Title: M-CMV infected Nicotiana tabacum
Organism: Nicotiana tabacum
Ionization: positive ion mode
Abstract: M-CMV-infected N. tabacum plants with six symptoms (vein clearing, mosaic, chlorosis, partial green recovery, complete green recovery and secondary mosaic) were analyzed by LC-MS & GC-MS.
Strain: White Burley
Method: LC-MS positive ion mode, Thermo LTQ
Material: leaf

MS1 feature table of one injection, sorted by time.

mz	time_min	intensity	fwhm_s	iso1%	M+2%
362.2	2.47	2.3e4	2	-	-
309.3	2.47	1.9e4	3	-	-
403.4	2.47	1.5e4	4	-	-
359.3	2.47	1.3e4	2	-	-
202.1	2.47	5.0e4	4	-	-
355.0	2.47	2.7e4	2	25	-
519.2	2.48	2.8e4	3	-	-
372.1	2.48	1.6e4	2	-	-
446.0	2.48	1.6e4	9	31	-
330.2	2.48	1.5e4	3	-	-
496.5	2.49	1.6e4	2	-	-
417.4	2.50	1.4e4	2	-	-
295.0	2.50	4.1e4	3	-	-
194.1	2.50	3.3e4	3	-	-
405.4	2.51	1.6e4	2	-	-
392.1	2.52	3.8e4	2	25	-
275.5	2.52	1.3e4	2	-	-
227.1	2.53	3.9e4	2	-	-
292.3	2.53	2.6e4	4	23	-
303.4	2.53	1.8e4	11	-	-
276.1	2.53	1.5e4	2	-	-
426.2	2.53	1.5e4	2	-	-
113.1	2.53	1.4e4	4	-	-
300.1	2.53	7.4e4	2	-	-
356.2	2.53	3.2e4	2	-	-
258.3	2.53	2.2e4	3	-	-
285.2	2.53	1.6e4	2	-	-
370.2	2.53	1.5e4	2	-	-
413.3	2.54	3.3e4	3	-	-
390.2	2.54	1.8e4	2	-	-
584.3	2.54	1.6e4	3	-	-
372.1	2.54	1.6e4	2	-	-
359.3	2.54	1.5e4	2	-	-
578.5	2.54	1.4e4	2	36	-
433.4	2.55	1.6e4	2	-	-
668.0	2.56	2.7e4	2	52	-
85.0	2.56	2.0e4	24	-	-
637.7	2.56	1.3e4	3	26	-
564.5	2.57	4.1e4	2	27	-
232.1	2.57	2.5e4	2	-	-
194.2	2.58	1.6e4	5	-	-
173.1	2.58	1.4e4	24	-	-
362.3	2.58	1.4e4	3	-	-
195.2	2.59	4.0e4	24	-	-
344.2	2.59	1.7e4	2	30	-
401.0	2.59	1.4e4	3	-	-
174.1	2.59	3.2e4	2	-	-
290.7	2.60	2.5e4	8	-	-
725.9	2.60	1.4e4	4	-	-
199.0	2.61	6.3e4	3	-	-
252.2	2.61	3.0e4	2	-	-
725.4	2.61	2.5e4	7	-	-
365.3	2.61	1.8e4	3	-	-
370.0	2.61	1.8e4	2	-	-
355.2	2.61	1.6e4	2	-	-
257.2	2.61	1.6e4	3	-	-
179.2	2.62	3.2e4	3	-	-
219.2	2.62	3.1e4	2	-	-
461.5	2.62	2.7e4	3	-	-
227.2	2.62	2.6e4	2	-	-
221.2	2.62	2.1e4	2	-	-
143.1	2.62	1.9e4	101	-	-
384.2	2.62	1.7e4	2	-	-
373.5	2.62	1.6e4	3	-	-
220.1	2.62	1.4e4	3	-	-
251.2	2.62	1.3e4	2	-	-
794.9	2.62	5.4e4	2	-	-
225.2	2.62	3.0e4	2	-	-
456.3	2.63	2.8e4	2	-	-
450.3	2.63	1.9e4	3	-	-
462.3	2.63	1.5e4	3	-	-
192.1	2.64	7.2e4	2	-	-
360.1	2.64	6.1e4	2	-	-
300.1	2.64	3.6e4	2	-	-
183.2	2.64	3.3e4	2	-	-
361.1	2.64	2.8e4	2	-	-
337.1	2.64	2.3e4	1	-	-
193.1	2.64	1.8e4	2	-	-
401.3	2.64	1.8e4	2	-	-
338.1	2.64	1.7e4	2	-	-
248.2	2.64	1.5e4	2	-	-
385.4	2.64	1.3e4	4	-	-
358.4	2.64	6.0e4	2	-	-
190.1	2.64	4.8e4	2	-	-
412.1	2.64	4.1e4	2	-	-
470.3	2.64	3.5e4	2	44	-
254.2	2.64	3.0e4	2	-	-
434.3	2.64	2.6e4	2	-	-
289.2	2.64	2.2e4	3	-	-
469.0	2.64	1.7e4	3	-	-
417.3	2.64	1.6e4	2	26	-
426.2	2.64	1.4e4	2	-	-
427.2	2.64	1.4e4	2	-	-
436.4	2.64	1.3e4	3	-	-
283.5	2.64	1.3e4	3	-	-
329.2	2.65	7.7e4	2	28	-
375.9	2.65	6.4e4	2	28	-
353.1	2.65	5.6e4	2	32	-
352.3	2.65	2.3e4	3	-	-
439.3	2.66	6.1e4	2	36	-
376.4	2.66	5.7e4	3	32	-
381.3	2.66	4.5e4	2	20	-
484.0	2.66	3.0e4	9	-	-
493.5	2.66	2.9e4	6	34	-
575.1	2.66	1.4e4	3	-	-
374.5	2.66	1.4e4	4	-	-
468.1	2.66	1.4e4	4	-	-
257.7	2.66	6.3e4	4	-	-
628.4	2.66	4.3e4	2	47	8
367.5	2.66	4.3e4	3	-	-
591.3	2.66	4.0e4	2	55	29
434.1	2.66	3.2e4	2	-	-
110.0	2.66	3.0e4	2	-	-
596.8	2.66	1.7e4	3	-	-
458.3	2.66	1.7e4	2	-	-
389.2	2.66	1.7e4	3	-	-
611.2	2.66	1.5e4	2	-	-
230.1	2.66	1.5e4	5	-	-
612.2	2.66	1.4e4	2	-	-
613.3	2.66	1.3e4	2	-	-
150.1	2.67	4.4e4	8	-	-
413.2	2.67	4.2e4	2	26	-
258.1	2.67	4.0e4	2	-	-
609.1	2.67	3.9e4	1	38	-
216.3	2.67	3.8e4	2	-	-
622.2	2.67	3.4e4	4	-	-
82.8	2.67	2.9e4	4	-	-
306.2	2.67	2.3e4	3	-	-
327.3	2.67	2.2e4	2	-	-
422.2	2.67	2.0e4	3	-	-
834.3	2.67	1.8e4	2	49	-
621.1	2.67	1.8e4	3	-	-
597.9	2.67	1.5e4	2	-	-
271.4	2.67	1.4e4	14	-	-
576.2	2.67	1.3e4	3	-	-
525.5	2.67	1.3e4	2	44	-
206.2	2.68	6.7e4	2	-	-
201.1	2.68	5.4e4	3	-	-
499.1	2.68	3.8e4	2	41	-
386.2	2.68	3.4e4	2	-	-
590.6	2.68	1.8e4	1	-	-
996.7	2.68	1.4e4	2	-	-
328.4	2.68	2.0e4	2	-	-
316.2	2.68	2.0e4	2	-	-
245.1	2.68	1.4e4	4	-	-
357.5	2.69	7.0e4	2	-	-
347.3	2.69	5.6e4	2	30	-
713.5	2.69	2.6e4	2	59	-
174.2	2.70	3.1e4	2	-	-
152.1	2.70	2.3e4	5	-	-
212.2	2.70	2.2e4	3	-	-
346.3	2.70	1.4e4	3	-	-
195.9	2.70	7.6e4	5	-	-
236.1	2.70	6.7e4	2	26	-
164.2	2.70	6.4e4	32	-	-
702.2	2.70	2.6e4	2	22	-
363.4	2.70	1.8e4	5	-	-
296.1	2.70	1.5e4	5	-	-
191.1	2.70	1.4e4	5	-	-
407.3	2.70	1.4e4	4	43	-
156.1	2.71	2.9e4	2	-	-
158.1	2.71	2.0e4	3	-	-
290.0	2.71	1.4e4	5	-	-
157.1	2.72	1.7e4	6	-	-
762.5	2.72	1.4e4	3	-	-
578.8	2.72	1.3e4	5	-	-
105.7	2.73	5.0e4	4	-	-
465.3	2.73	3.6e4	2	35	-
460.3	2.73	2.4e4	2	-	-
162.2	2.73	1.5e4	5	-	-
558.4	2.73	1.4e4	3	-	-
414.2	2.73	6.8e4	2	26	-
419.4	2.73	4.1e4	2	-	-
303.5	2.73	1.7e4	5	-	-
378.4	2.73	1.5e4	2	-	-
726.6	2.73	1.4e4	6	-	-
452.2	2.74	6.9e4	2	-	-
377.4	2.74	2.9e4	2	-	-
91.0	2.74	2.3e4	5	-	-
640.7	2.74	1.7e4	5	-	-
716.2	2.74	1.4e4	2	-	-
519.1	2.75	2.1e4	2	52	-
326.2	2.75	1.5e4	7	-	-
470.3	2.75	1.4e4	2	-	-
321.0	2.75	4.9e4	5	-	-
491.5	2.75	2.9e4	6	33	-
490.5	2.75	2.8e4	2	-	-
482.5	2.75	2.4e4	3	-	-
476.8	2.75	2.3e4	2	-	-
468.3	2.75	2.1e4	2	-	-
469.4	2.75	2.0e4	2	-	-
427.4	2.75	1.8e4	5	-	-
641.2	2.75	1.7e4	3	-	-
498.1	2.75	1.5e4	3	-	-
475.5	2.75	1.4e4	2	-	-
439.4	2.76	5.9e4	2	28	-
441.3	2.76	4.0e4	2	29	-
483.5	2.76	2.0e4	2	-	-
500.0	2.76	1.7e4	2	-	-
357.4	2.76	1.6e4	2	-	-
461.3	2.76	1.5e4	2	-	-
582.9	2.76	1.4e4	2	-	-
854.0	2.77	5.9e4	2	-	-
224.1	2.77	5.2e4	2	-	-
510.1	2.77	3.8e4	1	33	-
274.9	2.77	3.1e4	2	-	-
284.0	2.77	2.9e4	2	-	-
233.3	2.77	2.9e4	4	-	-
241.3	2.77	2.9e4	1	-	-
561.5	2.77	2.9e4	2	-	-
738.1	2.77	2.2e4	2	-	-
655.1	2.77	2.2e4	2	-	-
487.2	2.77	2.2e4	3	48	-
339.5	2.77	2.2e4	2	-	-
638.2	2.77	2.1e4	2	-	-
634.2	2.77	2.1e4	2	55	-
340.4	2.77	2.0e4	2	-	-
154.2	2.77	1.9e4	2	-	-
486.2	2.77	1.8e4	4	-	-
504.1	2.77	1.8e4	2	-	-
618.1	2.77	1.6e4	2	-	-
464.2	2.77	1.6e4	5	-	-
620.2	2.77	1.6e4	2	-	-
661.5	2.77	1.5e4	2	-	-
387.3	2.77	1.5e4	2	-	-
651.1	2.77	1.4e4	2	-	-
637.2	2.77	1.3e4	3	-	-
652.0	2.77	1.3e4	2	-	-
477.3	2.77	6.7e4	3	-	-
653.1	2.77	3.3e4	2	54	-
479.0	2.77	3.1e4	3	-	-
425.4	2.77	3.0e4	2	-	-
232.0	2.77	2.7e4	3	-	-
639.1	2.77	2.6e4	2	-	-
507.6	2.77	2.1e4	3	-	-
231.2	2.77	2.0e4	3	-	-
382.2	2.77	2.0e4	3	42	-
636.3	2.77	1.9e4	2	-	-
590.0	2.77	1.8e4	2	-	-
594.1	2.77	1.7e4	3	-	-
352.1	2.77	1.6e4	2	-	-
667.2	2.77	1.5e4	2	-	-
380.5	2.77	1.3e4	5	-	-
489.4	2.78	5.4e4	5	-	-
615.3	2.78	1.6e4	1	-	-
596.4	2.78	1.4e4	3	52	-
485.3	2.79	1.6e4	4	-	-
160.2	2.79	1.5e4	5	-	-
430.4	2.80	7.3e4	2	33	-
194.1	2.80	4.8e4	2	-	-
287.1	2.80	3.2e4	9	-	-
282.2	2.80	2.6e4	2	-	-
187.1	2.80	2.1e4	12	-	-
289.4	2.80	1.5e4	7	-	-
437.3	2.80	4.5e4	3	-	-
214.2	2.80	2.6e4	11	-	-
432.2	2.80	2.3e4	3	-	-
236.2	2.80	2.3e4	4	-	-
570.2	2.80	2.3e4	2	35	-
452.2	2.80	2.0e4	3	-	-
434.2	2.80	1.7e4	9	-	-
358.4	2.81	4.6e4	2	-	-
484.1	2.81	3.0e4	3	-	-
374.2	2.81	1.8e4	2	-	-
245.3	2.81	1.6e4	3	-	-
353.2	2.82	2.7e4	2	-	-
424.2	2.82	2.3e4	2	-	-
423.4	2.82	1.9e4	3	-	-
411.4	2.82	7.0e4	2	23	-
328.3	2.82	6.3e4	2	29	-
175.2	2.82	3.0e4	2	-	-
375.4	2.83	3.0e4	2	33	-
347.5	2.83	2.3e4	8	-	-
271.3	2.83	1.4e4	7	-	-
340.3	2.84	5.6e4	2	32	13
317.3	2.84	4.5e4	2	-	-
398.2	2.84	3.9e4	2	-	-
339.4	2.84	3.4e4	2	-	-
302.2	2.84	2.6e4	3	-	-
369.5	2.84	2.2e4	3	-	-
318.2	2.84	1.9e4	3	-	-
403.3	2.84	1.7e4	3	-	-
307.2	2.84	1.5e4	3	-	-
295.6	2.84	1.3e4	3	-	-
303.5	2.85	2.7e4	6	-	-
578.6	2.85	1.5e4	7	-	-
252.1	2.85	6.1e4	2	-	-
257.2	2.85	5.6e4	2	-	-
473.4	2.85	1.6e4	3	-	-
235.1	2.85	1.5e4	10	-	-
472.4	2.85	1.3e4	4	-	-
498.4	2.86	1.8e4	2	27	-
456.3	2.86	1.7e4	2	-	-
416.3	2.87	4.2e4	2	31	-
284.3	2.87	3.3e4	2	-	-
742.5	2.87	2.5e4	4	48	21
390.6	2.87	1.7e4	3	-	-
471.2	2.87	1.5e4	3	-	-
356.1	2.87	2.4e4	2	-	-
361.2	2.87	2.1e4	2	-	-
788.1	2.87	1.7e4	2	-	-
726.7	2.87	1.6e4	2	32	-
260.1	2.87	1.5e4	2	-	-
80.2	2.87	1.4e4	5	-	-
438.4	2.87	1.3e4	2	-	-
484.5	2.88	1.6e4	3	47	-
600.5	2.89	4.2e4	2	36	9
440.2	2.89	3.5e4	3	-	-
392.2	2.89	2.9e4	9	-	-
373.3	2.89	2.0e4	3	-	-
286.2	2.89	1.8e4	3	-	-
178.1	2.89	1.8e4	7	-	-
355.3	2.89	1.3e4	4	-	-
390.2	2.90	4.4e4	2	-	-
222.1	2.90	4.3e4	2	-	-
809.7	2.90	3.6e4	2	-	-
395.3	2.90	1.9e4	3	-	-
317.2	2.90	5.1e4	2	-	-
368.0	2.90	3.8e4	2	-	-
705.5	2.90	3.7e4	2	66	13
311.5	2.90	3.7e4	2	-	-
380.1	2.90	3.5e4	2	-	-
326.2	2.90	2.3e4	2	-	-
331.3	2.90	1.5e4	3	-	-
230.1	2.90	1.3e4	5	-	-
226.1	2.91	1.4e4	2	-	-
506.2	2.92	3.9e4	2	35	-
186.1	2.92	3.6e4	27	-	-
659.5	2.92	2.1e4	2	-	-
239.2	2.92	2.1e4	4	-	-
276.1	2.92	1.9e4	3	-	-
281.2	2.92	1.7e4	6	-	-
321.2	2.92	1.5e4	4	-	-
270.3	2.92	1.4e4	3	-	-
116.0	2.93	3.6e4	132	-	-
423.3	2.93	3.5e4	3	30	-
84.0	2.93	2.9e4	27	-	-
240.2	2.93	1.7e4	3	-	-
309.2	2.93	1.7e4	5	-	-
579.3	2.93	1.7e4	1	-	-
148.1	2.93	1.7e4	27	-	-
146.1	2.93	1.5e4	27	-	-
574.4	2.93	1.4e4	4	-	-
439.6	2.93	1.3e4	6	-	-
445.4	2.93	4.3e4	3	31	-
215.1	2.93	2.9e4	3	-	-
85.0	2.93	2.0e4	12	-	-
430.5	2.93	1.6e4	2	-	-
237.2	2.93	1.5e4	4	-	-
413.5	2.94	1.7e4	4	-	-
444.6	2.94	1.7e4	4	-	-
288.4	2.95	1.9e4	4	-	-
365.2	2.96	6.3e4	2	24	-
506.2	2.96	4.3e4	2	-	-
404.2	2.96	3.2e4	2	-	-
251.3	2.96	2.6e4	2	-	-
744.5	2.96	2.4e4	5	34	22
536.2	2.96	2.3e4	2	-	-
359.4	2.96	2.1e4	4	-	-
360.2	2.96	2.0e4	2	-	-
429.4	2.96	1.6e4	17	-	-
475.4	2.96	1.3e4	2	-	-
214.2	2.96	7.2e4	2	-	-
124.1	2.96	6.8e4	2	-	-
105.9	2.96	5.9e4	24	-	-
390.8	2.96	4.0e4	4	-	-
216.2	2.96	3.0e4	2	-	-
399.3	2.96	2.9e4	2	-	-
541.6	2.96	2.3e4	2	47	-
492.1	2.96	1.4e4	3	-	-
430.0	2.96	1.4e4	2	-	-
578.7	2.96	1.4e4	1	-	-
428.5	2.96	1.3e4	6	-	-
726.6	2.97	1.6e4	4	47	-
431.4	2.98	7.3e4	2	-	-
521.6	2.98	6.4e4	3	-	-
82.8	2.98	2.8e4	3	-	-
328.0	2.98	2.2e4	2	-	-
275.3	2.98	2.0e4	3	-	-
316.3	2.98	1.8e4	3	-	-
283.4	2.98	1.5e4	3	-	-
485.6	2.98	1.4e4	3	-	-
521.9	2.98	6.3e4	3	-	-
523.8	2.98	4.6e4	3	47	-
318.9	2.98	3.5e4	2	-	-
504.5	2.98	2.9e4	2	-	-
510.8	2.98	2.3e4	3	-	-
482.4	2.98	2.2e4	3	-	-
787.0	2.98	1.8e4	2	-	-
520.9	2.98	1.6e4	3	-	-
602.2	2.98	1.5e4	3	-	-
572.0	2.98	1.4e4	3	-	-
315.3	2.99	3.7e4	2	-	-
374.3	2.99	3.0e4	2	-	-
375.2	2.99	2.3e4	3	-	-
238.3	2.99	1.6e4	2	-	-
574.1	2.99	1.6e4	3	-	-
538.2	2.99	1.4e4	4	-	-
486.0	2.99	1.3e4	4	-	-
592.4	2.99	1.3e4	3	-	-
